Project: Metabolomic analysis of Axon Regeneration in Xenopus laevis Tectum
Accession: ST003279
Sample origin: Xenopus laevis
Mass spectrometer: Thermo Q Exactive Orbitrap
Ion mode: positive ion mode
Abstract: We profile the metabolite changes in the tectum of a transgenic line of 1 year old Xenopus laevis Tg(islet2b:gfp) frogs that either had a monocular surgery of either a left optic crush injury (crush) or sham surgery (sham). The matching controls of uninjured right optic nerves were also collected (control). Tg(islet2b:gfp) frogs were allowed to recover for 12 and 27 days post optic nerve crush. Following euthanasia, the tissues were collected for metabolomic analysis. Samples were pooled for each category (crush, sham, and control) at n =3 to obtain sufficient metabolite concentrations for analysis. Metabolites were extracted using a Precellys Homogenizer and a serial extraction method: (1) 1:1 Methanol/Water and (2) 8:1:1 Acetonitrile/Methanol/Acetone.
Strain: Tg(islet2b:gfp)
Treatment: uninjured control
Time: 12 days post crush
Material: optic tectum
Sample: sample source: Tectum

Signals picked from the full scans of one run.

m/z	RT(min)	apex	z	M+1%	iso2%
116.1069	14.37	2.2e5	-	-	-
125.1071	14.37	2.1e5	-	-	-
87.0920	14.37	2.0e5	-	-	-
217.1040	14.37	2.0e5	-	-	-
360.3611	14.37	1.9e5	1	30	-
313.1973	14.37	1.8e5	-	-	-
597.3378	14.37	1.7e5	1	31	-
305.1560	14.37	1.7e5	-	-	-
641.3640	14.37	1.6e5	1	27	-
95.0606	14.37	1.5e5	-	-	-
296.2938	14.37	1.5e5	-	-	-
121.0161	14.37	1.4e5	-	-	-
553.3117	14.37	1.4e5	-	-	-
261.1300	14.37	1.4e5	-	-	-
130.1588	14.37	1.3e5	-	-	-
685.3903	14.37	1.2e5	-	-	-
139.1226	14.37	1.2e5	-	-	-
299.3127	14.37	1.2e5	-	-	-
349.1820	14.37	1.2e5	-	-	-
493.3119	14.37	1.1e5	-	-	-
115.1229	14.37	1.1e5	-	-	-
346.3092	14.37	1.0e5	-	-	-
106.0457	14.37	1.0e5	-	-	-
620.4347	14.37	1.0e5	-	-	-
146.1170	14.46	6.4e5	-	-	-
83.0608	14.46	5.7e5	-	-	-
102.1280	14.46	4.8e5	-	-	-
97.0763	14.46	1.4e5	-	-	-
95.0607	14.46	1.4e5	-	-	-
360.3614	14.48	1.1e6	1	27	-
139.1227	14.48	1.1e6	-	-	-
305.1562	14.48	1.0e6	1	12	-
261.1302	14.48	1.0e6	1	9	-
277.1133	14.48	1.0e6	1	21	-
153.1383	14.48	9.1e5	-	-	-
119.1179	14.48	8.7e5	-	-	-
597.3384	14.48	8.5e5	1	31	-
205.1906	14.48	8.4e5	1	9	-
130.1589	14.48	8.2e5	1	9	-
641.3644	14.48	8.1e5	1	36	-
342.3357	14.48	7.8e5	1	19	-
553.3123	14.48	7.6e5	1	29	-
150.1274	14.48	7.6e5	1	9	-
312.2888	14.48	7.2e5	1	21	-
215.1249	14.48	7.0e5	-	-	-
114.1107	14.48	6.6e5	-	-	-
141.1383	14.48	6.5e5	-	-	-
365.1563	14.48	6.5e5	1	15	-
118.0863	14.48	6.4e5	-	-	-
346.3095	14.48	6.2e5	1	24	-
576.4092	14.48	5.9e5	1	38	-
321.1301	14.48	5.9e5	1	17	-
147.1206	14.48	5.8e5	-	-	-
160.1329	14.48	5.7e5	-	-	-
409.1823	14.48	5.6e5	1	19	-
331.2081	14.48	5.6e5	-	-	-
193.1332	14.48	5.5e5	-	-	-
255.1560	14.48	5.4e5	-	-	-
532.3830	14.48	5.3e5	1	28	-
620.4352	14.48	5.3e5	1	37	-
196.2056	14.48	5.3e5	1	11	-
685.3906	14.48	5.2e5	1	40	-
122.0964	14.48	5.0e5	-	-	-
493.3122	14.48	4.9e5	1	28	-
349.1823	14.48	4.9e5	-	-	-
371.0913	14.48	4.8e5	-	-	-
226.9509	14.48	4.8e5	-	-	-
453.2084	14.48	4.7e5	1	16	-
270.2784	14.48	4.7e5	1	12	-
308.2423	14.48	4.6e5	1	15	-
509.2863	14.48	4.5e5	1	26	-
136.1119	14.48	4.4e5	-	-	-
240.1799	14.48	4.4e5	-	-	-
127.1229	14.48	4.4e5	-	-	-
114.1278	14.48	4.4e5	-	-	-
729.4167	14.48	4.3e5	1	33	-
280.2991	14.48	4.3e5	1	19	-
188.1641	14.48	4.2e5	-	-	-
129.1385	14.48	4.1e5	-	-	-
664.4614	14.48	4.1e5	1	36	-
182.1900	14.48	4.0e5	-	-	-
337.1455	14.48	4.0e5	1	26	-
221.1855	14.48	3.9e5	-	-	-
393.2083	14.48	3.9e5	1	13	-
296.2424	14.48	3.9e5	-	-	-
389.1766	14.48	3.9e5	1	26	-
344.2270	14.48	3.8e5	-	-	-
314.3044	14.48	3.8e5	1	15	-
148.1329	14.48	3.7e5	-	-	-
277.1042	14.48	3.6e5	-	-	-
336.2734	14.48	3.6e5	-	-	-
497.2346	14.48	3.6e5	-	-	-
300.2009	14.48	3.5e5	-	-	-
172.1692	14.48	3.5e5	-	-	-
318.2783	14.48	3.5e5	-	-	-
202.1797	14.48	3.5e5	-	-	-
193.1809	14.48	3.4e5	-	-	-
318.2914	14.48	3.3e5	1	24	60
254.2835	14.48	3.3e5	-	-	-
330.3146	14.48	3.3e5	-	-	-
537.3384	14.48	3.2e5	1	37	-
169.1696	14.48	3.2e5	-	-	-
708.4874	14.48	3.2e5	1	44	-
158.1536	14.48	3.2e5	-	-	-
388.2530	14.48	3.2e5	1	23	-
581.3644	14.48	3.2e5	1	37	-
233.0781	14.48	3.2e5	-	-	-
174.1485	14.48	3.1e5	-	-	-
120.0808	14.48	3.1e5	-	-	-
251.1847	14.48	3.0e5	-	-	-
302.2834	14.48	3.0e5	-	-	-
186.1849	14.48	2.9e5	-	-	-
488.3567	14.48	2.9e5	1	24	-
625.3905	14.48	2.9e5	-	-	-
144.1380	14.48	2.8e5	-	-	-
135.0147	14.48	2.7e5	-	-	-
356.3149	14.48	2.7e5	-	-	-
243.1828	14.48	2.7e5	-	-	-
348.3251	14.48	2.7e5	-	-	-
391.1923	14.48	2.7e5	-	-	-
432.2792	14.48	2.7e5	-	-	-
387.0861	14.48	2.7e5	-	-	-
207.2062	14.48	2.6e5	-	-	-
340.3201	14.48	2.6e5	-	-	-
195.1223	14.48	2.6e5	-	-	-
141.1019	14.48	2.5e5	-	-	-
156.0417	14.48	2.5e5	-	-	-
116.1434	14.48	2.5e5	-	-	-
773.4433	14.48	2.4e5	1	35	-
117.1023	14.48	2.4e5	-	-	-
126.1276	14.48	2.4e5	-	-	-
222.1695	14.48	2.4e5	-	-	-
437.2346	14.48	2.4e5	-	-	-
289.1404	14.48	2.3e5	-	-	-
250.2007	14.48	2.3e5	-	-	-
449.2861	14.48	2.2e5	1	35	-
272.2941	14.48	2.2e5	-	-	-
294.2784	14.48	2.2e5	-	-	-
495.0894	14.48	2.1e5	-	-	-
228.2317	14.48	2.1e5	-	-	-
100.1123	14.48	2.1e5	-	-	-
140.0679	14.48	2.1e5	-	-	-
228.2681	14.48	2.1e5	-	-	-
328.2320	14.48	2.1e5	-	-	-
405.0521	14.48	2.0e5	-	-	-
242.9248	14.48	2.0e5	-	-	-
128.1433	14.48	1.9e5	-	-	-
233.2007	14.48	1.9e5	-	-	-
479.0944	14.48	1.9e5	-	-	-
164.1431	14.48	1.9e5	-	-	-
108.0809	14.48	1.8e5	-	-	-
268.2110	14.48	1.8e5	-	-	-
444.3306	14.48	1.8e5	-	-	-
374.3407	14.48	1.8e5	-	-	-
162.1274	14.48	1.8e5	-	-	-
329.1715	14.48	1.8e5	-	-	-
212.1488	14.48	1.8e5	-	-	-
541.2607	14.48	1.7e5	-	-	-
310.2732	14.48	1.7e5	-	-	-
130.1225	14.48	1.7e5	-	-	-
200.2004	14.48	1.7e5	-	-	-
148.1118	14.48	1.7e5	-	-	-
173.0781	14.48	1.7e5	-	-	-
328.3201	14.48	1.7e5	-	-	-
214.2160	14.48	1.6e5	-	-	-
380.2127	14.48	1.6e5	-	-	-
157.1696	14.48	1.6e5	-	-	-
183.1489	14.48	1.6e5	-	-	-
169.1332	14.48	1.6e5	-	-	-
713.4428	14.48	1.6e5	-	-	-
368.3513	14.48	1.6e5	-	-	-
271.1509	14.48	1.6e5	-	-	-
342.1009	14.48	1.6e5	-	-	-
326.3772	14.48	1.6e5	-	-	-
425.2861	14.48	1.6e5	-	-	-
143.1176	14.48	1.5e5	-	-	-
362.9253	14.48	1.5e5	-	-	-
242.2836	14.48	1.5e5	-	-	-
294.9382	14.48	1.5e5	-	-	-
472.3621	14.48	1.5e5	-	-	-
631.2996	14.48	1.5e5	-	-	-
368.4241	14.48	1.5e5	-	-	-
176.1430	14.48	1.5e5	-	-	-
208.1327	14.48	1.4e5	-	-	-
202.1433	14.48	1.4e5	-	-	-
476.3053	14.48	1.4e5	-	-	-
375.1611	14.48	1.4e5	-	-	-
165.1383	14.48	1.4e5	-	-	-
669.4169	14.48	1.4e5	-	-	-
242.2471	14.48	1.4e5	-	-	-
796.5397	14.48	1.4e5	-	-	-
465.2602	14.48	1.4e5	-	-	-
184.1117	14.48	1.3e5	-	-	-
172.1328	14.48	1.3e5	-	-	-
268.2628	14.48	1.3e5	-	-	-
270.3147	14.48	1.3e5	-	-	-
183.1619	14.48	1.3e5	-	-	-
389.2498	14.48	1.3e5	-	-	-
123.0916	14.48	1.3e5	-	-	-
817.4693	14.48	1.3e5	-	-	-
481.2606	14.48	1.3e5	-	-	-
350.1658	14.48	1.3e5	-	-	-
752.5136	14.48	1.2e5	1	72	-
516.3884	14.48	1.2e5	-	-	-
158.1172	14.48	1.2e5	-	-	-
178.1222	14.48	1.2e5	-	-	-
153.1285	14.48	1.2e5	-	-	-
148.1239	14.48	1.2e5	-	-	-
520.3316	14.48	1.2e5	-	-	-
587.2733	14.48	1.2e5	-	-	-
225.1723	14.48	1.2e5	-	-	-
90.9770	14.48	1.2e5	-	-	-
158.9637	14.48	1.2e5	-	-	-
186.1484	14.48	1.1e5	-	-	-
301.0744	14.48	1.1e5	-	-	-
121.9744	14.48	1.1e5	-	-	-
226.0115	14.48	1.1e5	-	-	-
560.4144	14.48	1.1e5	-	-	-
312.3616	14.48	1.1e5	-	-	-
216.1953	14.48	1.1e5	-	-	-
403.1923	14.48	1.1e5	-	-	-
230.2109	14.48	1.1e5	-	-	-
123.0790	14.48	1.1e5	-	-	-
585.2867	14.48	1.1e5	-	-	-
115.1230	14.48	1.0e5	-	-	-
511.0842	14.48	1.0e5	-	-	-
300.3253	14.58	1.1e6	1	23	-
75.1003	14.58	1.1e6	-	-	-
116.1070	14.58	1.0e6	-	-	-
103.0950	14.58	9.8e5	1	4	-
97.0763	14.58	8.2e5	-	-	-
217.1041	14.58	8.1e5	1	9	-
360.3614	14.58	8.0e5	1	24	-
313.1976	14.58	7.7e5	1	13	-
95.0607	14.58	7.6e5	-	-	-
155.1441	14.58	7.0e5	1	6	-
100.1123	14.58	6.8e5	-	-	-
144.9818	14.58	6.8e5	-	-	-
130.1589	14.58	6.7e5	1	7	-
305.1562	14.58	6.6e5	1	15	-
139.1227	14.58	5.9e5	-	-	-
261.1302	14.58	5.8e5	1	14	-
277.1133	14.58	5.7e5	1	23	-
119.1179	14.58	5.4e5	-	-	-
641.3646	14.58	5.4e5	1	36	-
153.1383	14.58	5.2e5	-	-	-
597.3384	14.58	5.1e5	1	42	-
553.3123	14.58	5.1e5	1	16	-
296.2940	14.58	5.1e5	1	15	-
205.1906	14.58	4.6e5	1	10	-
685.3909	14.58	4.4e5	1	25	-
342.3357	14.58	4.2e5	1	20	-
89.1158	14.58	3.9e5	-	-	-
196.2056	14.58	3.8e5	1	18	-
123.0790	14.58	3.7e5	-	-	-
532.3829	14.58	3.7e5	1	29	-
409.1824	14.58	3.6e5	-	-	-
365.1562	14.58	3.6e5	1	17	-
349.1823	14.58	3.6e5	-	-	-
576.4091	14.58	3.5e5	1	32	-
141.1383	14.58	3.5e5	-	-	-
337.1455	14.58	3.5e5	-	-	-
331.2081	14.58	3.5e5	-	-	-
620.4352	14.58	3.3e5	1	43	-
346.3095	14.58	3.2e5	1	32	-
312.2888	14.58	3.2e5	-	-	-
101.1076	14.58	3.1e5	-	-	-
94.0655	14.58	3.1e5	-	-	-
160.1329	14.58	3.1e5	-	-	-
150.1274	14.58	3.1e5	-	-	-
146.9800	14.58	3.1e5	-	-	-
537.3386	14.58	3.0e5	1	33	-
493.3122	14.58	3.0e5	1	34	-
581.3645	14.58	2.8e5	1	25	-
193.1331	14.58	2.8e5	-	-	-
108.0809	14.58	2.8e5	-	-	-
389.1767	14.58	2.8e5	-	-	-
371.0913	14.58	2.7e5	1	22	-
308.2422	14.58	2.7e5	1	13	-
453.2085	14.58	2.6e5	1	22	-
664.4611	14.58	2.6e5	1	36	-
279.0832	14.58	2.6e5	-	-	-
118.0862	14.58	2.6e5	-	-	-
270.2784	14.58	2.5e5	-	-	-
215.1249	14.58	2.5e5	-	-	-
122.0964	14.58	2.5e5	-	-	-
240.1799	14.58	2.5e5	1	1	-
114.1278	14.58	2.5e5	-	-	-
182.1900	14.58	2.5e5	-	-	-
729.4169	14.58	2.5e5	1	34	-
497.2344	14.58	2.4e5	-	-	-
129.1385	14.58	2.3e5	-	-	-
321.1301	14.58	2.3e5	1	35	-
255.1560	14.58	2.3e5	-	-	-
127.1229	14.58	2.3e5	-	-	-
393.2083	14.58	2.2e5	-	-	-
280.2991	14.58	2.2e5	-	-	-
202.1797	14.58	2.2e5	-	-	-
388.2529	14.58	2.2e5	-	-	-
509.2864	14.58	2.2e5	-	-	-
300.2009	14.58	2.1e5	-	-	-
226.9509	14.58	2.1e5	-	-	-
708.4875	14.58	2.1e5	1	35	-
314.3044	14.58	2.1e5	-	-	-
318.2914	14.58	2.1e5	-	-	-
773.4430	14.58	2.0e5	1	52	-
344.2270	14.58	2.0e5	1	17	-
188.1641	14.58	2.0e5	-	-	-
296.2423	14.58	2.0e5	-	-	-
336.2734	14.58	1.9e5	1	24	-
391.1922	14.58	1.9e5	-	-	-
221.1854	14.58	1.9e5	-	-	-
193.1810	14.58	1.8e5	-	-	-
437.2346	14.58	1.8e5	-	-	-
625.3906	14.58	1.8e5	1	57	-
277.1041	14.58	1.7e5	-	-	-
174.1486	14.58	1.7e5	-	-	-
136.1119	14.58	1.7e5	-	-	-
387.0860	14.58	1.7e5	-	-	-
488.3568	14.58	1.7e5	-	-	-
752.5134	14.58	1.7e5	1	25	-
106.0652	14.58	1.7e5	-	-	-
330.3145	14.58	1.6e5	-	-	-
71.0735	14.58	1.6e5	-	-	-
318.2783	14.58	1.6e5	-	-	-
135.0147	14.58	1.6e5	-	-	-
449.2862	14.58	1.6e5	-	-	-
116.1435	14.58	1.6e5	-	-	-
254.2835	14.58	1.5e5	-	-	-
302.2835	14.58	1.5e5	-	-	-
148.1329	14.58	1.5e5	-	-	-
207.2062	14.58	1.5e5	-	-	-
250.2007	14.58	1.5e5	-	-	-
169.1695	14.58	1.5e5	-	-	-
158.1536	14.58	1.5e5	-	-	-
340.3200	14.58	1.5e5	-	-	-
81.9883	14.58	1.5e5	-	-	-
133.1051	14.58	1.4e5	-	-	-
432.2795	14.58	1.4e5	-	-	-
74.0979	14.58	1.4e5	-	-	-
294.2782	14.58	1.4e5	-	-	-
141.1019	14.58	1.4e5	-	-	-
713.4433	14.58	1.4e5	-	-	-
144.1380	14.58	1.3e5	-	-	-
243.1828	14.58	1.3e5	-	-	-
495.0893	14.58	1.3e5	-	-	-
669.4166	14.58	1.2e5	1	39	-
169.1331	14.58	1.2e5	-	-	-
186.1848	14.58	1.2e5	-	-	-
228.2680	14.58	1.2e5	-	-	-
476.3055	14.58	1.2e5	-	-	-
120.0808	14.58	1.2e5	-	-	-
212.1487	14.58	1.2e5	-	-	-
172.1692	14.58	1.2e5	-	-	-
479.0946	14.58	1.2e5	1	36	-
106.0864	14.58	1.2e5	-	-	-
481.2607	14.58	1.1e5	-	-	-
328.2319	14.58	1.1e5	-	-	-
155.1540	14.58	1.1e5	-	-	-
233.2006	14.58	1.1e5	-	-	-
242.9249	14.58	1.1e5	-	-	-
98.0967	14.58	1.1e5	-	-	-
405.0521	14.58	1.1e5	-	-	-
128.1433	14.58	1.1e5	-	-	-
183.1619	14.58	1.1e5	-	-	-
541.2605	14.58	1.1e5	-	-	-
134.0962	14.58	1.1e5	-	-	-
289.1403	14.58	1.1e5	-	-	-
214.2160	14.58	1.1e5	-	-	-
183.1488	14.58	1.0e5	-	-	-
268.2110	14.58	1.0e5	-	-	-
121.9743	14.58	1.0e5	-	-	-
472.3619	14.58	1.0e5	-	-	-
310.2732	14.58	1.0e5	-	-	-
74.0969	14.63	7.2e5	-	-	-
86.0967	14.63	5.0e5	-	-	-
88.1123	14.74	3.0e5	-	-	-
146.1171	14.74	1.5e5	-	-	-
203.1750	14.77	1.0e6	1	11	-
332.3303	14.77	9.9e5	1	24	-
87.1002	14.77	9.2e5	-	-	-
298.3097	14.77	8.3e5	1	18	-
118.1227	14.77	8.0e5	1	6	-
132.1017	14.77	7.9e5	1	6	-
352.1815	14.77	7.8e5	1	23	-
279.0926	14.77	6.1e5	1	20	2
273.1665	14.77	5.9e5	1	15	-
282.3148	14.77	5.9e5	1	21	-
97.0764	14.77	5.9e5	-	-	-
304.2991	14.77	5.7e5	1	19	-
83.0609	14.77	5.3e5	1	6	-
167.1539	14.77	5.1e5	1	12	12
263.0882	14.77	4.6e5	1	17	-
256.2992	14.77	4.3e5	1	18	-
95.0607	14.77	4.2e5	-	-	-
300.3253	14.77	3.8e5	1	25	-
116.1071	14.77	3.8e5	1	9	-
353.1444	14.77	3.7e5	1	29	-
105.1042	14.77	3.6e5	-	-	-
125.1073	14.77	3.5e5	1	8	-
